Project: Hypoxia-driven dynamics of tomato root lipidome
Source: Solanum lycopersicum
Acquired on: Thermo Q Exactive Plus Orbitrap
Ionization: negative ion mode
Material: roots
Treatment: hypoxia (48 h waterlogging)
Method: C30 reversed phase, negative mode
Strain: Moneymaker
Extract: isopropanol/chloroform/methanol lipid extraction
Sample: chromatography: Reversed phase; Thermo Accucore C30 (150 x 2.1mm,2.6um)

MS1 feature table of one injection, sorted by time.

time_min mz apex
10.88 342.8551 1.5e5
10.94 116.9687 6.0e4
10.96 722.4771 2.2e5
10.99 752.5237 1.5e5
10.99 158.9674 1.0e5
10.99 523.3639 5.3e4
11.02 248.9603 7.6e4
11.02 667.4349 6.8e4
11.05 717.4714 2.2e5
11.05 160.9173 1.9e5
11.05 117.9238 1.8e5
11.05 793.5113 1.8e5
11.05 957.5792 1.3e5
11.05 115.9151 1.1e5
11.05 115.9158 9.6e4
11.05 112.9976 5.9e4
11.07 100.9245 3.6e5
11.07 226.9781 3.3e5
11.07 112.9802 1.8e5
11.07 772.5140 1.2e5
11.07 119.9230 8.3e4
11.07 696.4613 6.7e4
11.07 158.9838 5.4e4
11.07 115.9249 5.2e4
11.10 684.4613 3.1e5
11.10 744.5270 2.2e5
11.10 456.2186 1.7e5
11.10 564.4036 1.2e5
11.10 158.9092 9.7e4
11.10 411.2210 8.2e4
11.10 116.9315 7.0e4
11.10 158.8922 6.3e4
11.10 144.9173 5.8e4
11.13 113.0231 2.3e5
11.13 526.4477 1.6e5
11.13 158.9816 1.1e5
11.13 115.9238 1.1e5
11.13 594.4354 8.9e4
11.13 640.4255 8.3e4
11.13 741.4715 7.6e4
11.15 920.5955 4.7e5
11.15 784.5141 1.4e5
11.15 794.4975 9.9e4
11.18 551.1987 1.1e5
11.18 623.4532 6.6e4
11.18 725.5218 5.7e4
11.21 776.5535 3.0e5
11.21 819.5021 2.0e5
11.23 788.5362 1.3e5
11.23 112.9809 8.5e4
11.29 841.5138 2.3e5
11.31 710.4769 2.1e5
11.33 887.5141 2.5e5
11.33 824.4798 6.6e4
11.33 764.5298 6.1e4
11.36 973.4747 7.5e4
11.41 877.2158 2.3e5
11.41 636.4245 7.1e4
11.44 239.0596 6.0e4
11.46 933.5041 3.0e5
11.46 623.4525 5.5e4
11.48 146.9222 2.2e5
11.48 575.4354 1.3e5
11.48 113.0241 8.5e4
11.51 739.4562 1.6e5
11.51 789.5149 7.1e4
11.54 115.9147 7.4e4
11.54 684.4616 5.3e4
11.56 798.5293 1.8e5
11.56 112.9801 1.7e5
11.56 259.9008 1.1e5
11.56 655.4349 7.7e4
11.56 213.9103 6.6e4
11.56 256.9063 6.2e4
11.56 201.8584 6.0e4
11.56 334.8549 5.9e4
11.59 200.8582 2.7e5
11.59 782.4982 2.2e5
11.59 643.1786 1.9e5
11.59 131.9144 1.6e5
11.59 112.9449 1.4e5
11.59 226.9781 1.4e5
11.59 765.4731 1.0e5
11.59 342.8551 8.1e4
11.59 115.9236 8.1e4
11.59 115.8786 7.8e4
11.59 336.8556 7.7e4
11.59 407.1688 7.6e4
11.62 145.9301 3.0e5
11.62 791.5319 1.6e5
11.62 303.8986 1.3e5
11.62 112.9806 1.3e5
11.62 696.4604 1.0e5
11.62 199.8504 9.3e4
11.62 160.9345 9.2e4
11.62 551.1990 7.9e4
11.62 341.8574 7.3e4
11.62 333.8560 5.6e4
11.62 629.1271 5.2e4
11.62 210.9159 5.1e4
11.65 714.5083 3.9e5
11.65 819.5010 3.8e5
11.65 113.0229 2.3e5
11.65 812.5455 2.3e5
11.65 765.5157 1.9e5
11.65 158.9676 9.2e4
11.65 115.9150 8.5e4
11.65 158.9812 8.3e4
11.65 600.4669 7.7e4
11.67 740.5248 1.5e5
11.67 700.4840 5.6e4
11.70 886.4228 5.7e4
11.73 602.4797 1.4e5
11.73 561.4194 1.2e5
11.73 112.9461 9.6e4
11.73 588.4671 6.2e4
11.73 112.9977 5.5e4
11.75 369.3375 3.9e5
11.75 792.5369 9.3e4
11.78 383.2594 2.7e5
11.81 736.5616 1.0e5
11.81 885.4221 8.8e4
11.81 836.4178 8.2e4
11.81 736.5478 6.3e4
11.83 884.4223 5.9e4
11.85 146.9222 2.2e5
11.85 135.8936 5.4e4
11.88 731.4876 1.8e5
11.88 384.2628 7.2e4
11.88 479.3743 5.5e4
11.91 774.5294 4.8e5
11.91 769.5031 4.1e5
11.91 829.5136 1.1e5
11.91 158.9809 9.5e4
11.91 371.2241 7.7e4
11.91 843.4125 7.3e4
11.91 728.4880 5.7e4
11.93 112.9975 6.4e4
11.93 116.9312 5.1e4
11.96 133.9224 5.2e5
11.96 740.4876 3.6e5
11.96 113.0231 1.8e5
11.96 158.9675 1.4e5
11.99 159.0390 1.1e5
12.01 134.8934 5.2e5
12.01 859.4707 1.5e5
12.01 127.0388 9.6e4
12.04 114.9327 4.4e5
12.04 780.5186 3.6e5
12.04 134.9206 1.5e5
12.04 118.9351 1.4e5
12.04 117.9238 1.3e5
12.04 115.9235 1.1e5
12.04 115.9594 1.0e5
12.04 483.1957 8.9e4
12.04 160.9900 8.2e4
12.04 116.9312 6.4e4
12.07 754.5027 1.2e5
12.07 758.6147 1.0e5
12.07 815.4608 8.2e4
12.09 698.4772 4.0e5
12.09 748.5139 3.7e5
12.09 858.4677 3.2e5
12.09 870.5259 1.9e5
12.09 776.5364 1.5e5
12.09 158.9088 1.1e5
12.09 812.4615 1.0e5
12.09 860.4715 9.9e4
12.09 116.9225 8.4e4
12.09 791.5314 7.5e4
12.09 427.3429 7.4e4
12.09 112.9977 6.6e4
12.09 848.4391 6.3e4
12.12 158.9834 5.8e4
12.15 136.8904 1.9e5
12.15 159.0409 9.9e4
12.15 783.5991 6.8e4
12.17 115.9234 1.1e5
12.17 146.9380 8.3e4
12.17 144.9278 5.7e4
12.20 100.9245 3.3e5
12.20 160.9174 1.9e5
12.20 597.1889 1.8e5
12.20 173.9254 1.3e5
12.20 583.1366 9.1e4
12.20 158.9109 8.4e4
12.20 115.9405 6.5e4
12.20 807.5035 5.8e4
12.23 142.9278 4.8e5
12.23 724.4926 4.6e5
12.23 112.9801 1.8e5
12.23 128.9273 1.2e5
12.23 101.9400 1.2e5
12.23 206.9722 1.0e5
12.23 551.1987 9.0e4
12.23 180.9726 8.6e4
12.23 156.8938 8.6e4
12.23 407.1689 7.9e4
12.23 157.9000 7.5e4
12.23 808.5119 7.4e4
12.23 190.9205 6.4e4
12.26 101.9323 4.7e5
12.26 145.9301 3.3e5
12.26 130.9277 2.6e5
12.26 643.1788 2.0e5
12.26 437.2058 1.2e5
12.26 780.5403 1.1e5
12.26 160.8917 1.1e5
12.26 210.9158 7.4e4
12.26 629.1268 6.8e4
12.26 228.9055 6.0e4
12.26 119.9230 5.8e4
12.26 200.8507 5.7e4
12.26 116.9677 5.5e4
12.26 332.8553 5.3e4
12.28 114.9327 4.5e5
12.28 145.0495 3.7e5
12.28 226.9781 2.5e5
12.28 199.8504 2.1e5
12.28 303.8985 2.0e5
12.28 213.9102 1.6e5
12.28 102.9305 1.5e5
12.28 795.5279 1.4e5
12.28 256.9063 1.2e5
12.28 342.8551 1.2e5
12.28 160.9345 1.1e5
12.28 334.8547 1.1e5
12.28 101.9227 1.1e5
12.28 158.8922 8.5e4
12.28 274.8959 6.1e4
12.31 259.9007 2.4e5
12.31 131.9144 2.1e5
12.31 770.4983 2.0e5
12.31 796.5124 2.0e5
12.31 112.9450 1.6e5
12.31 201.8585 1.5e5
12.31 115.8787 1.0e5
12.31 333.8560 9.9e4
12.31 353.2124 8.7e4
12.31 330.8571 8.0e4
12.31 144.9587 7.5e4
12.31 135.8936 7.3e4
12.31 198.8637 7.3e4
12.31 666.4716 6.9e4
12.31 248.9603 6.6e4
12.31 417.8760 6.1e4
12.31 779.4985 5.9e4
12.31 206.8827 5.8e4
12.31 116.8865 5.8e4
12.31 144.8658 5.7e4
12.34 728.5247 1.2e5
12.34 341.8574 1.0e5
12.34 754.5391 9.8e4
12.34 115.9238 9.4e4
12.34 745.5025 9.3e4
12.34 115.9158 8.1e4
12.34 116.9238 7.1e4
12.34 615.5035 7.1e4
12.34 116.9315 6.5e4
12.34 578.4193 5.8e4
12.34 164.8945 5.5e4
12.36 336.8557 1.6e5
12.36 112.9809 1.5e5
12.36 693.4726 9.4e4
12.36 127.0388 9.2e4
12.36 335.8561 7.1e4
12.36 112.9789 6.7e4
12.36 261.9142 6.6e4
12.36 794.5345 5.4e4
12.39 100.9245 3.3e5
12.39 728.4781 1.8e5
12.39 114.9885 1.3e5
12.39 157.0495 1.1e5
12.39 257.9084 7.2e4
12.39 643.4389 5.7e4
12.39 795.5017 5.3e4
12.42 750.5069 2.2e5
12.42 614.5004 2.1e5
12.42 682.4878 1.9e5
12.42 743.4872 1.8e5
12.42 705.4717 1.2e5
12.42 602.4828 7.1e4
12.42 798.5299 7.1e4
12.42 161.8930 6.0e4
12.49 767.5413 5.9e4
12.50 975.4914 5.9e4
12.59 690.5078 1.0e5
12.59 830.5728 1.0e5
12.59 720.4910 9.0e4
12.62 772.5157 7.8e4
12.62 754.5039 7.3e4
12.63 766.5401 8.8e4
12.63 816.5317 5.4e4
12.65 116.9195 4.5e5
12.65 112.9977 5.4e4
12.66 719.4874 2.2e5
12.66 740.5228 6.5e4
12.70 889.5304 1.5e5
12.70 947.5947 8.3e4
12.73 935.5194 1.1e5
12.73 856.5253 1.0e5
12.73 112.9798 7.4e4
12.73 791.5313 6.7e4
12.75 578.4193 1.2e5
12.75 112.9447 7.2e4
12.78 715.4562 1.0e5
12.78 409.3692 5.5e4
12.81 113.0231 1.8e5
12.81 741.4719 1.7e5
12.81 767.4877 1.0e5
12.81 657.4504 8.1e4
12.83 726.5506 2.0e5
12.83 112.9975 6.4e4
12.86 859.5344 4.5e5
12.86 767.5319 3.0e5
12.86 840.5454 2.7e5
12.86 814.5613 1.5e5
12.86 112.9800 1.2e5
12.86 762.5308 7.6e4
12.86 597.1888 5.6e4
12.89 429.3587 1.1e5
12.89 112.9456 1.1e5
12.89 497.3464 9.5e4
12.89 437.2058 7.2e4
12.92 130.9277 1.4e5
12.92 830.5696 1.1e5
12.92 226.9782 8.5e4
12.94 112.9977 6.1e4
12.94 341.8575 5.4e4
12.97 212.9103 4.4e5
12.97 258.9008 3.8e5
12.97 200.8582 2.1e5
12.97 643.1785 1.5e5
12.97 259.9008 1.0e5
12.97 483.2786 9.2e4
12.97 336.8558 7.3e4
12.97 718.4723 6.8e4
12.97 158.9675 5.9e4
12.97 213.9104 5.4e4
13.00 136.8904 2.7e5
13.00 951.2344 2.6e5
13.00 135.8936 1.0e5
13.00 212.8490 8.3e4
13.00 206.8503 6.3e4
13.00 157.9000 5.7e4
13.00 313.0787 5.4e4
13.00 209.8492 5.2e4
13.00 210.8483 5.2e4
13.02 132.8989 5.6e4
13.05 604.4948 2.1e5
13.05 838.4339 7.1e4
13.07 829.5667 3.8e5
13.07 772.5134 7.8e4
13.07 384.2628 7.2e4
13.10 561.5230 1.4e5
13.10 707.4869 1.1e5
13.10 887.4381 6.9e4
13.10 886.4387 5.6e4
13.12 577.4470 6.4e4
13.15 760.5576 1.6e5
13.15 831.5302 1.0e5
13.18 845.4277 1.8e5
13.18 738.4531 8.6e4
13.18 842.4282 6.6e4
13.20 852.5752 9.5e4
13.23 340.2363 2.5e5
13.23 767.5306 9.9e4
13.23 781.6318 6.6e4
13.26 405.3374 3.6e5
13.26 666.4927 1.5e5
13.26 595.4219 1.4e5
13.26 752.5359 9.7e4
13.26 843.5292 6.6e4
13.28 112.9803 1.2e5
13.28 112.9462 7.8e4
13.31 756.5188 4.2e5
13.31 710.4667 4.0e5
13.31 664.4773 2.6e5
13.34 771.5184 1.9e5
13.36 113.0230 1.9e5
13.36 726.5084 5.7e4
13.39 707.4875 1.4e5
13.39 704.5241 5.4e4
13.42 146.9224 2.3e5
13.42 835.5585 1.3e5
13.42 768.5186 7.9e4
13.44 824.5470 8.6e4
13.47 859.5344 5.0e5
13.47 756.5632 1.9e5
13.47 870.5404 6.5e4
13.50 973.6107 4.9e5
13.50 776.5450 3.0e5
13.52 798.5290 1.7e5
13.52 127.0388 9.3e4
13.52 709.4815 9.1e4
13.55 721.5038 1.1e5
13.55 680.4878 8.6e4
13.55 188.8869 8.3e4
13.58 683.4659 3.4e5
13.58 114.9885 1.1e5
